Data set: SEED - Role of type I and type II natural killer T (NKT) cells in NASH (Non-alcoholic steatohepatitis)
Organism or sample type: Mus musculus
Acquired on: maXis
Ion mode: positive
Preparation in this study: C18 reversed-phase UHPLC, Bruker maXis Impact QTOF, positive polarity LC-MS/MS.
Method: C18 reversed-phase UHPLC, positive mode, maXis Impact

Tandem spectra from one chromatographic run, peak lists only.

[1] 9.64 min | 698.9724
87.0463 <0.289>, 145.0903 <0.034>, 200.1289 <0.046>, 203.1333 <0.082>, 226.9580 <0.033>, 417.2592 <0.035>, 515.3353 <0.035>, 675.4759 <0.041>, 675.9667 <0.065>, 698.9719 <1.000>

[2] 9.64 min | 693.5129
87.0469 <1.000>, 145.0922 <0.077>, 175.1389 <0.123>, 203.1351 <0.278>, 233.1796 <0.087>, 261.1747 <0.070>, 417.2572 <0.093>, 675.4621 <0.094>, 690.4691 <0.088>, 691.4760 <0.150>

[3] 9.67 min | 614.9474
99.0845 <0.299>, 117.0927 <0.287>, 157.1268 <0.433>, 158.9669 <0.358>, 594.4277 <0.274>, 611.4016 <0.455>, 611.9063 <1.000>, 612.4175 <0.380>

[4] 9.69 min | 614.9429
87.0487 <0.349>, 99.0829 <0.292>, 115.0789 <0.230>, 157.1264 <1.000>, 177.1290 <0.240>, 402.8249 <0.285>, 594.4313 <0.223>, 611.4073 <0.482>, 611.8983 <0.613>, 612.4111 <0.408>

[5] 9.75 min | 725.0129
87.0465 <1.000>, 117.0941 <0.202>, 145.0903 <0.130>, 175.1394 <0.182>, 200.1293 <0.091>, 203.1344 <0.359>, 261.1806 <0.166>, 341.2064 <0.148>, 417.2610 <0.137>, 704.9898 <0.133>

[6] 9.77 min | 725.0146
81.0349 <0.090>, 87.0469 <1.000>, 117.0944 <0.153>, 145.0878 <0.070>, 175.1404 <0.068>, 203.1325 <0.218>, 261.1787 <0.109>, 417.2565 <0.073>, 704.4860 <0.115>, 704.9875 <0.068>

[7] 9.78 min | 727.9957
87.0467 <0.293>, 200.1294 <0.043>, 203.1338 <0.117>, 417.2599 <0.047>, 704.4958 <0.049>, 724.8373 <0.080>, 725.1700 <0.094>, 725.5013 <0.075>, 725.8404 <0.061>, 727.9934 <1.000>

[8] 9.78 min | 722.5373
87.0467 <1.000>, 117.0944 <0.181>, 145.0876 <0.082>, 200.1278 <0.075>, 203.1348 <0.245>, 233.1833 <0.083>, 261.1761 <0.182>, 319.2183 <0.082>, 417.2568 <0.108>, 704.5027 <0.092>

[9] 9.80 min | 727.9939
87.0463 <0.264>, 200.1282 <0.048>, 203.1338 <0.096>, 341.2030 <0.037>, 704.4882 <0.036>, 704.9827 <0.033>, 724.8337 <0.055>, 725.1664 <0.051>, 725.4983 <0.040>, 727.9936 <1.000>

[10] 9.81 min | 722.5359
87.0462 <1.000>, 117.0936 <0.138>, 145.0889 <0.127>, 157.1281 <0.089>, 175.1387 <0.142>, 203.1337 <0.366>, 233.1804 <0.103>, 261.1771 <0.157>, 399.2426 <0.094>, 417.2556 <0.089>

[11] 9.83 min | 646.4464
87.0456 <0.065>, 99.0825 <0.067>, 157.1268 <0.164>, 226.9580 <0.049>, 646.4460 <1.000>

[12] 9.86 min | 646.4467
87.0450 <0.030>, 99.0832 <0.035>, 115.0822 <0.027>, 157.1277 <0.138>, 353.2399 <0.030>, 371.2479 <0.030>, 429.2919 <0.030>, 623.4435 <0.056>, 623.9742 <0.044>, 646.4476 <1.000>

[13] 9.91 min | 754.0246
87.0454 <1.000>, 88.0497 <0.082>, 115.0778 <0.112>, 117.0910 <0.068>, 200.1243 <0.144>, 203.1291 <0.209>, 226.9527 <0.070>, 261.1752 <0.153>, 417.2475 <0.076>, 733.4910 <0.079>

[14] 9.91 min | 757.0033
87.0450 <0.343>, 145.0873 <0.054>, 200.1225 <0.035>, 203.1354 <0.081>, 261.1733 <0.039>, 341.1959 <0.047>, 533.3331 <0.035>, 733.4963 <0.045>, 754.5104 <0.036>, 757.0038 <1.000>

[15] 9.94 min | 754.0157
87.0437 <1.000>, 88.0473 <0.075>, 99.0803 <0.083>, 117.0914 <0.186>, 145.0861 <0.193>, 200.1214 <0.105>, 203.1279 <0.313>, 233.1741 <0.084>, 261.1694 <0.094>, 733.4891 <0.099>

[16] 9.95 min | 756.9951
87.0435 <0.281>, 145.0865 <0.040>, 157.1230 <0.034>, 200.1242 <0.034>, 203.1284 <0.122>, 261.1730 <0.031>, 341.1972 <0.043>, 591.3769 <0.030>, 733.4852 <0.053>, 756.9942 <1.000>

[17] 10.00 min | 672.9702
117.0900 <0.174>, 157.1237 <0.337>, 175.1353 <0.129>, 640.4263 <0.142>, 669.4282 <1.000>, 669.9278 <0.943>, 670.4329 <0.577>, 670.9295 <0.184>

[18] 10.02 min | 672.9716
87.0438 <0.158>, 99.0800 <0.203>, 157.1230 <1.000>, 215.1613 <0.138>, 233.1745 <0.152>, 669.4296 <0.590>, 669.9318 <0.866>, 670.4331 <0.329>, 670.9436 <0.155>, 671.4452 <0.145>

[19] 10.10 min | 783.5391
87.0440 <1.000>, 117.0914 <0.134>, 145.0864 <0.080>, 200.1228 <0.147>, 203.1293 <0.244>, 261.1680 <0.095>, 319.2116 <0.094>, 475.2895 <0.076>, 763.0059 <0.071>, 783.5392 <0.121>

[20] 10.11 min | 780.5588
87.0442 <1.000>, 99.0794 <0.071>, 117.0910 <0.163>, 145.0883 <0.132>, 175.1342 <0.097>, 203.1288 <0.392>, 233.1762 <0.120>, 261.1721 <0.126>, 399.2375 <0.066>, 417.2444 <0.092>

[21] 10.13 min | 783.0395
87.0443 <1.000>, 88.0479 <0.080>, 117.0914 <0.151>, 145.0861 <0.146>, 175.1341 <0.107>, 200.1207 <0.179>, 203.1285 <0.265>, 261.1703 <0.123>, 417.2426 <0.083>, 762.5115 <0.101>

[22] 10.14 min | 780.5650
87.0441 <1.000>, 117.0919 <0.130>, 145.0854 <0.108>, 175.1340 <0.093>, 200.1235 <0.177>, 203.1285 <0.276>, 229.1411 <0.109>, 261.1682 <0.108>, 417.2462 <0.124>, 591.3755 <0.080>

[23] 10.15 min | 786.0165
87.0444 <0.277>, 145.0851 <0.035>, 200.1232 <0.053>, 203.1290 <0.078>, 261.1702 <0.042>, 417.2441 <0.032>, 475.2970 <0.034>, 762.5063 <0.032>, 783.5377 <0.042>, 786.0175 <1.000>

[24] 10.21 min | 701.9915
157.1225 <0.770>, 158.9638 <0.311>, 175.1345 <0.151>, 215.1653 <0.157>, 226.9527 <0.427>, 682.4858 <0.143>, 698.4537 <1.000>, 698.9523 <0.935>, 699.4550 <0.530>, 699.9593 <0.188>

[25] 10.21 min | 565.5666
158.9641 <0.246>, 226.9524 <0.333>, 282.2807 <0.890>, 283.2836 <0.200>, 299.3067 <0.312>, 310.3113 <1.000>, 311.3132 <0.180>, 327.3397 <0.234>, 563.3726 <0.129>, 565.5648 <0.130>

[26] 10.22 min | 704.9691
90.9765 <0.060>, 157.1245 <0.156>, 215.1660 <0.067>, 226.9525 <0.208>, 295.1902 <0.051>, 355.0652 <0.042>, 371.2401 <0.031>, 681.4717 <0.044>, 704.9707 <1.000>

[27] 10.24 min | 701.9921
99.0801 <0.230>, 117.0900 <0.224>, 157.1229 <0.450>, 158.9643 <0.370>, 226.9531 <0.859>, 681.9670 <0.271>, 698.4532 <1.000>, 698.9508 <0.920>, 699.4540 <0.721>, 699.9619 <0.422>

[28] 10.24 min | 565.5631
158.9655 <0.232>, 226.9529 <0.327>, 281.2955 <0.220>, 282.2803 <1.000>, 283.2830 <0.206>, 299.3068 <0.310>, 309.3270 <0.143>, 310.3106 <0.977>, 311.3141 <0.196>, 327.3354 <0.248>

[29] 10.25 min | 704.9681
87.0458 <0.052>, 90.9779 <0.049>, 99.0806 <0.055>, 157.1222 <0.147>, 158.1287 <0.041>, 158.9635 <0.056>, 215.1582 <0.044>, 226.9514 <0.275>, 681.4657 <0.056>, 704.9716 <1.000>

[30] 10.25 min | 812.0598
81.0318 <0.119>, 87.0448 <1.000>, 117.0909 <0.134>, 145.0859 <0.176>, 175.1343 <0.133>, 200.1235 <0.150>, 203.1287 <0.407>, 229.1430 <0.181>, 261.1714 <0.184>, 319.2130 <0.142>

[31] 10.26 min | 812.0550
87.0440 <1.000>, 117.0899 <0.100>, 175.1345 <0.173>, 200.1212 <0.159>, 203.1281 <0.420>, 233.1761 <0.150>, 261.1725 <0.125>, 319.2113 <0.109>, 792.0334 <0.096>, 812.0489 <0.127>

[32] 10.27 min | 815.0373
87.0437 <0.208>, 145.0874 <0.038>, 200.1222 <0.073>, 203.1296 <0.102>, 229.1397 <0.022>, 261.1708 <0.055>, 319.2137 <0.024>, 475.2862 <0.023>, 812.5537 <0.040>, 815.0383 <1.000>

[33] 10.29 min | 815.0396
87.0439 <0.286>, 145.0857 <0.037>, 200.1222 <0.066>, 203.1285 <0.116>, 229.1427 <0.023>, 261.1666 <0.037>, 417.2454 <0.029>, 791.5242 <0.023>, 812.5538 <0.042>, 815.0363 <1.000>

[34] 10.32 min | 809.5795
87.0443 <1.000>, 117.0903 <0.122>, 145.0847 <0.072>, 157.1222 <0.062>, 175.1322 <0.117>, 200.1216 <0.100>, 203.1281 <0.320>, 261.1695 <0.159>, 341.1945 <0.070>, 591.3594 <0.062>

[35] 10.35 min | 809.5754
87.0442 <1.000>, 99.0811 <0.110>, 117.0915 <0.096>, 145.0863 <0.064>, 175.1318 <0.149>, 200.1233 <0.210>, 203.1285 <0.376>, 261.1652 <0.107>, 417.2440 <0.074>, 649.4161 <0.069>

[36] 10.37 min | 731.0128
87.0446 <0.238>, 99.0791 <0.144>, 157.1214 <0.440>, 215.1666 <0.159>, 226.9521 <0.271>, 710.9857 <0.175>, 727.4686 <0.846>, 727.9724 <1.000>, 728.4770 <0.485>, 728.9838 <0.118>

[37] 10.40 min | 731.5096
87.0442 <0.425>, 99.0811 <0.479>, 117.0905 <0.282>, 157.1223 <1.000>, 215.1645 <0.317>, 226.9516 <0.334>, 727.4738 <0.241>, 727.9672 <0.851>, 728.4756 <0.810>, 728.9689 <0.261>

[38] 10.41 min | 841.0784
87.0445 <1.000>, 117.0917 <0.252>, 175.1326 <0.128>, 200.1207 <0.240>, 203.1289 <0.517>, 226.9518 <0.272>, 261.1692 <0.296>, 362.9225 <0.100>, 417.2481 <0.095>, 841.0743 <0.112>

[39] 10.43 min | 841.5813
87.0443 <1.000>, 117.0908 <0.122>, 145.0876 <0.166>, 200.1226 <0.225>, 203.1279 <0.328>, 226.9509 <0.182>, 229.1435 <0.148>, 233.1788 <0.145>, 341.1970 <0.145>, 841.5810 <0.214>

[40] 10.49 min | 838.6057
87.0445 <1.000>, 117.0906 <0.147>, 145.0856 <0.127>, 175.1341 <0.115>, 200.1243 <0.158>, 203.1283 <0.408>, 226.9556 <0.200>, 229.1435 <0.102>, 261.1704 <0.145>, 417.2484 <0.097>

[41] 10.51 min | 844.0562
87.0439 <0.309>, 145.0873 <0.031>, 200.1220 <0.038>, 203.1280 <0.096>, 261.1693 <0.035>, 417.2522 <0.042>, 475.2871 <0.034>, 841.0812 <0.028>, 841.5787 <0.073>, 844.0583 <1.000>

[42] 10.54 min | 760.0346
117.0911 <0.182>, 157.1239 <0.760>, 177.1181 <0.118>, 215.1620 <0.156>, 216.9240 <0.253>, 226.9509 <0.445>, 756.4879 <0.880>, 756.9995 <1.000>, 757.4971 <0.520>, 757.9984 <0.238>

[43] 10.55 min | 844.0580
87.0450 <0.161>, 145.0850 <0.035>, 203.1283 <0.111>, 229.1435 <0.049>, 261.1721 <0.052>, 820.5520 <0.035>, 841.0837 <0.037>, 841.5750 <0.074>, 841.9083 <0.033>, 844.0575 <1.000>

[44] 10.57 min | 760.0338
115.0721 <0.162>, 117.0909 <0.196>, 157.1228 <0.802>, 158.9649 <0.158>, 226.9529 <0.409>, 352.8951 <0.154>, 756.4901 <0.747>, 756.9971 <1.000>, 757.4995 <0.451>, 757.9938 <0.158>

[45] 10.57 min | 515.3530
90.9759 <0.091>, 107.9670 <0.049>, 158.9624 <0.122>, 175.0343 <0.059>, 184.8899 <0.066>, 226.9511 <0.113>, 243.9488 <0.051>, 262.8656 <0.049>, 515.3553 <1.000>

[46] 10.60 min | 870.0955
87.0436 <1.000>, 117.0906 <0.303>, 145.0857 <0.168>, 175.1350 <0.122>, 200.1235 <0.220>, 203.1276 <0.437>, 233.1753 <0.136>, 261.1708 <0.220>, 319.2155 <0.120>, 870.0963 <0.236>

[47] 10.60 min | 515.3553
90.9773 <0.065>, 107.9695 <0.060>, 158.9646 <0.117>, 175.9522 <0.046>, 176.0650 <0.074>, 184.8901 <0.086>, 226.9520 <0.067>, 513.3430 <0.074>, 515.3551 <1.000>

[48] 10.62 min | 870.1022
87.0438 <1.000>, 117.0897 <0.131>, 145.0867 <0.171>, 200.1236 <0.298>, 203.1289 <0.353>, 229.1425 <0.137>, 233.1794 <0.092>, 261.1668 <0.163>, 319.2149 <0.107>, 870.1015 <0.164>

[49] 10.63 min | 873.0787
87.0443 <0.231>, 145.0864 <0.038>, 200.1236 <0.070>, 203.1294 <0.100>, 229.1439 <0.033>, 261.1692 <0.033>, 870.1015 <0.041>, 870.6019 <0.050>, 871.1027 <0.056>, 873.0784 <1.000>

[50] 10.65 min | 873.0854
87.0437 <0.281>, 200.1242 <0.052>, 203.1286 <0.085>, 226.9489 <0.027>, 261.1696 <0.035>, 319.2138 <0.029>, 870.0994 <0.045>, 870.6060 <0.045>, 871.1100 <0.031>, 873.0801 <1.000>

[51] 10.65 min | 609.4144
87.0438 <0.154>, 90.9787 <0.057>, 117.0904 <0.150>, 200.9519 <0.161>, 218.9283 <0.066>, 226.9501 <0.061>, 371.2307 <0.059>, 409.7645 <0.062>, 438.2907 <0.057>, 609.4148 <1.000>

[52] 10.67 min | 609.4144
87.0434 <0.108>, 117.0911 <0.068>, 200.9538 <0.115>, 331.2196 <0.063>, 389.2514 <0.069>, 447.3046 <0.064>, 505.3292 <0.058>, 588.8928 <0.064>, 606.3864 <0.084>, 609.4136 <1.000>

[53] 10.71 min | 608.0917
117.0905 <0.369>, 158.9668 <0.478>, 175.1312 <0.434>, 200.9551 <1.000>, 336.9312 <0.464>, 371.2371 <0.512>, 389.2510 <0.495>, 409.2719 <0.566>, 447.2921 <0.525>, 605.3940 <0.549>

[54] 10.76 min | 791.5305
87.0424 <0.055>, 90.9760 <0.057>, 99.0802 <0.039>, 157.1234 <0.246>, 158.9641 <0.059>, 206.1399 <0.039>, 216.9219 <0.055>, 226.9516 <0.114>, 756.9897 <0.033>, 791.5330 <1.000>

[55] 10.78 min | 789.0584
99.0804 <0.127>, 157.1225 <0.616>, 158.9641 <0.184>, 175.1328 <0.126>, 215.1649 <0.240>, 226.9509 <0.439>, 785.5154 <0.779>, 786.0153 <1.000>, 786.5280 <0.538>, 787.0148 <0.293>

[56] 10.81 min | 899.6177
87.0439 <1.000>, 117.0902 <0.262>, 145.0858 <0.201>, 175.1321 <0.148>, 200.1236 <0.153>, 203.1279 <0.417>, 226.9504 <0.190>, 229.1440 <0.188>, 261.1703 <0.208>, 899.6208 <0.323>

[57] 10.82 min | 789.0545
157.1227 <0.736>, 158.1258 <0.162>, 216.9224 <0.190>, 226.9488 <0.557>, 785.5203 <0.917>, 786.0149 <1.000>, 786.4529 <0.123>, 786.5170 <0.848>, 787.0231 <0.185>, 787.5250 <0.164>

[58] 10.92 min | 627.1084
90.9774 <0.181>, 117.0931 <0.166>, 158.9642 <0.624>, 216.9226 <0.779>, 218.9194 <0.341>, 226.9521 <1.000>, 380.2486 <0.190>, 438.2918 <0.238>, 447.2943 <0.231>, 505.3292 <0.179>

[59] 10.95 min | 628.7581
158.9629 <0.113>, 175.1326 <0.055>, 226.9517 <0.149>, 389.2514 <0.059>, 409.2655 <0.082>, 447.2919 <0.103>, 505.3349 <0.058>, 563.3730 <0.069>, 621.4154 <0.064>, 628.7589 <1.000>

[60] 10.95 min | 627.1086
90.9766 <0.274>, 158.9639 <0.487>, 216.9223 <0.557>, 218.9212 <0.263>, 226.9519 <1.000>, 409.2670 <0.240>, 447.2921 <0.364>, 505.3343 <0.262>, 563.3787 <0.224>, 621.4218 <0.355>

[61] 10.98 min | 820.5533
87.0449 <0.060>, 115.0761 <0.043>, 157.1217 <0.151>, 158.9631 <0.054>, 206.1424 <0.084>, 216.9223 <0.072>, 226.9504 <0.138>, 233.1734 <0.044>, 818.0699 <0.070>, 820.5530 <1.000>

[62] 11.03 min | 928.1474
87.0439 <1.000>, 175.1327 <0.377>, 200.1218 <0.209>, 203.1275 <0.526>, 226.9527 <0.253>, 229.1434 <0.327>, 233.1721 <0.229>, 261.1701 <0.347>, 309.2804 <0.305>, 928.1503 <0.224>

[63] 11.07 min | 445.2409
90.9768 <0.177>, 107.9684 <0.089>, 158.9648 <0.103>, 176.0650 <0.055>, 399.2355 <0.301>, 443.2617 <0.058>, 443.3296 <0.273>, 445.2434 <1.000>

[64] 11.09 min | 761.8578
87.0441 <1.000>, 158.9644 <0.264>, 200.1236 <0.380>, 203.1281 <0.388>, 216.9225 <0.910>, 226.9528 <0.989>, 261.1712 <0.309>, 352.8971 <0.292>, 475.2873 <0.251>, 649.4062 <0.290>

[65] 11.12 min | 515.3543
90.9750 <0.088>, 158.9644 <0.233>, 226.9499 <0.124>, 243.9429 <0.043>, 513.4113 <0.045>, 515.3550 <1.000>

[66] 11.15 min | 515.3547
90.9761 <0.130>, 158.9639 <0.161>, 175.9556 <0.053>, 176.0656 <0.056>, 226.9542 <0.115>, 469.3057 <0.086>, 515.3546 <1.000>

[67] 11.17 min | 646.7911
87.0444 <0.562>, 117.0915 <0.950>, 216.9238 <0.593>, 226.9509 <1.000>, 371.2448 <0.503>, 389.2516 <0.469>, 447.2885 <0.733>, 505.3370 <0.516>, 563.3759 <0.655>, 621.4177 <0.512>

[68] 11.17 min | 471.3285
135.0061 <0.063>, 469.3167 <0.059>, 471.3289 <1.000>

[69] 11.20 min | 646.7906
87.0445 <1.000>, 389.2572 <0.709>, 409.2697 <0.821>, 447.2914 <0.993>, 467.3073 <0.713>, 496.3309 <0.631>, 496.8293 <0.662>, 505.3385 <0.963>, 563.3729 <0.929>, 621.4241 <0.797>

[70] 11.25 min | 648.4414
87.0443 <0.053>, 226.9523 <0.059>, 389.2520 <0.042>, 438.2889 <0.067>, 447.2931 <0.056>, 505.3398 <0.044>, 563.3804 <0.046>, 646.4286 <0.081>, 646.9280 <0.039>, 648.4417 <1.000>

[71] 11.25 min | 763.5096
87.0440 <0.319>, 145.0861 <0.071>, 200.1218 <0.060>, 216.9209 <0.151>, 218.9236 <0.076>, 226.9521 <0.323>, 319.2126 <0.063>, 352.8995 <0.096>, 727.4729 <0.086>, 763.5099 <1.000>

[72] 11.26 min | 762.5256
87.0439 <0.509>, 158.9646 <0.280>, 203.1292 <0.289>, 216.9230 <0.759>, 226.9512 <1.000>, 229.1406 <0.240>, 261.1668 <0.216>, 352.9024 <0.439>, 420.8869 <0.293>, 429.2817 <0.223>

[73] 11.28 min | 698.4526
87.0421 <0.098>, 90.9756 <0.123>, 158.9649 <0.233>, 163.0005 <0.049>, 200.1195 <0.057>, 226.9520 <1.000>, 294.9432 <0.065>, 362.9293 <0.117>, 696.8092 <0.075>, 698.4552 <0.729>

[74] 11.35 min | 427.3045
90.9757 <0.568>, 158.9648 <0.752>, 162.9984 <0.058>, 226.9527 <0.330>, 427.3024 <1.000>

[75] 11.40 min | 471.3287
135.0040 <0.049>, 471.3289 <1.000>

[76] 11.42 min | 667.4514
81.0321 <0.044>, 87.0441 <0.124>, 117.0915 <0.041>, 158.9653 <0.140>, 226.9525 <0.327>, 438.2874 <0.046>, 467.3035 <0.047>, 651.7786 <0.044>, 652.4400 <0.048>, 667.4496 <1.000>

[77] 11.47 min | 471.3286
158.9642 <0.050>, 471.3303 <1.000>

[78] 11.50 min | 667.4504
87.0442 <0.125>, 117.0920 <0.059>, 158.9644 <0.086>, 226.9524 <0.113>, 409.2679 <0.043>, 438.2904 <0.058>, 447.2932 <0.064>, 467.3102 <0.042>, 621.4167 <0.044>, 667.4521 <1.000>

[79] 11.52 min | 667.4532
87.0434 <0.067>, 158.9642 <0.058>, 226.9532 <0.112>, 389.2524 <0.039>, 409.2658 <0.040>, 447.2888 <0.049>, 467.3083 <0.047>, 505.3382 <0.052>, 563.3776 <0.043>, 667.4518 <1.000>

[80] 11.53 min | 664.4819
87.0442 <0.547>, 158.9653 <0.413>, 226.9515 <1.000>, 409.2665 <0.291>, 438.2886 <0.348>, 447.2903 <0.315>, 495.2675 <0.225>, 496.3299 <0.210>, 505.3344 <0.267>, 621.4103 <0.328>

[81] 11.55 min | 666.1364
87.0439 <0.718>, 158.9649 <0.515>, 175.1319 <0.395>, 226.9524 <1.000>, 389.2477 <0.388>, 409.2683 <0.377>, 438.2862 <0.396>, 505.3327 <0.442>, 563.3753 <0.362>, 621.4182 <0.417>

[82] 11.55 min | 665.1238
87.0441 <0.447>, 117.0908 <0.415>, 158.9648 <0.582>, 226.9526 <1.000>, 409.2662 <0.393>, 447.2951 <0.335>, 495.2647 <0.332>, 496.3289 <0.386>, 505.3335 <0.432>, 621.4182 <0.381>

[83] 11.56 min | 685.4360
90.9783 <0.064>, 158.9635 <0.046>, 216.9247 <0.045>, 226.9512 <0.115>, 667.4489 <0.141>, 667.7954 <0.084>, 668.1321 <0.066>, 682.4635 <0.051>, 683.4438 <0.105>, 685.4328 <1.000>

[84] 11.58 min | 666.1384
87.0439 <0.399>, 117.0902 <0.273>, 158.9637 <0.532>, 226.9504 <1.000>, 389.2538 <0.323>, 409.2654 <0.396>, 438.2880 <0.424>, 447.2883 <0.619>, 467.3058 <0.284>, 621.4194 <0.275>

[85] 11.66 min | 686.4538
87.0443 <0.158>, 158.9637 <0.044>, 203.1289 <0.077>, 226.9525 <0.070>, 667.4595 <0.097>, 667.7842 <0.083>, 670.7863 <0.047>, 683.4502 <0.060>, 683.9488 <0.049>, 686.4532 <1.000>

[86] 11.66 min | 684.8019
87.0453 <1.000>, 158.9643 <0.607>, 177.1165 <0.272>, 203.1308 <0.295>, 216.9259 <0.456>, 226.9523 <0.641>, 276.9473 <0.269>, 475.2887 <0.302>, 559.5139 <0.279>, 667.4617 <0.429>

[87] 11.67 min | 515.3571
90.9769 <0.117>, 107.9668 <0.106>, 158.9653 <0.177>, 226.9509 <0.149>, 243.9395 <0.052>, 515.3545 <1.000>

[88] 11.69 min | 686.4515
87.0432 <0.134>, 203.1271 <0.052>, 226.9518 <0.055>, 533.3297 <0.044>, 667.4553 <0.060>, 667.7948 <0.058>, 671.1174 <0.050>, 683.4443 <0.059>, 684.4559 <0.072>, 686.4528 <1.000>

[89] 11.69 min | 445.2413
90.9759 <0.144>, 107.9664 <0.101>, 158.9644 <0.187>, 341.1904 <0.059>, 399.2369 <0.229>, 443.2964 <0.138>, 443.3341 <0.244>, 445.2393 <1.000>

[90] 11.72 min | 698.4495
90.9756 <0.086>, 158.9648 <0.276>, 226.9513 <1.000>, 362.9248 <0.140>, 559.5098 <0.112>, 695.4653 <0.130>, 695.7947 <0.140>, 696.1325 <0.097>, 696.4673 <0.143>, 698.4493 <0.861>

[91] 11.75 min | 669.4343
81.0319 <0.068>, 90.9776 <0.108>, 117.0906 <0.054>, 158.9654 <0.199>, 226.9519 <0.493>, 666.7731 <0.147>, 667.1039 <0.235>, 667.4528 <0.994>, 667.7885 <1.000>, 669.4287 <0.688>

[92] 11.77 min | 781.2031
87.0443 <1.000>, 117.0911 <0.236>, 200.1205 <0.421>, 203.1266 <0.457>, 226.9504 <0.840>, 417.2451 <0.234>, 452.2894 <0.304>, 510.8302 <0.275>, 759.4974 <0.232>, 779.5183 <0.570>

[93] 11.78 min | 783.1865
87.0435 <0.292>, 117.0892 <0.102>, 158.9641 <0.066>, 175.1337 <0.063>, 200.1254 <0.116>, 203.1279 <0.102>, 226.9523 <0.181>, 233.1748 <0.075>, 759.1603 <0.059>, 783.1903 <1.000>

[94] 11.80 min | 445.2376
90.9769 <0.144>, 107.9658 <0.093>, 158.9646 <0.092>, 175.0354 <0.070>, 226.9537 <0.056>, 399.2356 <0.301>, 400.2307 <0.049>, 443.3000 <0.052>, 443.3344 <0.181>, 445.2410 <1.000>

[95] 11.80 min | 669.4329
87.0448 <0.197>, 90.9754 <0.130>, 158.9641 <0.443>, 226.9525 <0.696>, 646.4275 <0.072>, 666.7659 <0.276>, 667.1072 <0.311>, 667.4495 <0.649>, 667.7899 <0.717>, 669.4305 <1.000>

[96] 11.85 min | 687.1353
87.0447 <0.053>, 389.2504 <0.041>, 409.2697 <0.055>, 438.2887 <0.054>, 447.2942 <0.046>, 467.3074 <0.043>, 496.3310 <0.047>, 679.4586 <0.050>, 685.4426 <0.042>, 687.1364 <1.000>

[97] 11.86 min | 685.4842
87.0443 <0.995>, 175.1327 <0.828>, 409.2682 <0.987>, 447.2926 <0.752>, 467.3125 <0.697>, 496.3350 <0.712>, 505.3379 <0.841>, 563.3824 <0.783>, 621.4254 <0.720>, 679.4648 <1.000>

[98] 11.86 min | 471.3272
135.0021 <0.085>, 469.3870 <0.052>, 471.3300 <1.000>

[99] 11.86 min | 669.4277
87.0449 <0.149>, 90.9770 <0.101>, 158.9648 <0.414>, 226.9525 <0.474>, 311.2952 <0.084>, 666.7761 <0.274>, 667.1067 <0.428>, 667.4470 <0.463>, 667.7834 <0.446>, 669.4286 <1.000>

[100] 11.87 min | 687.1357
226.9550 <0.044>, 380.2469 <0.043>, 389.2506 <0.055>, 409.2683 <0.048>, 438.2909 <0.052>, 467.3091 <0.054>, 505.3380 <0.045>, 563.3765 <0.046>, 679.4568 <0.040>, 687.1356 <1.000>
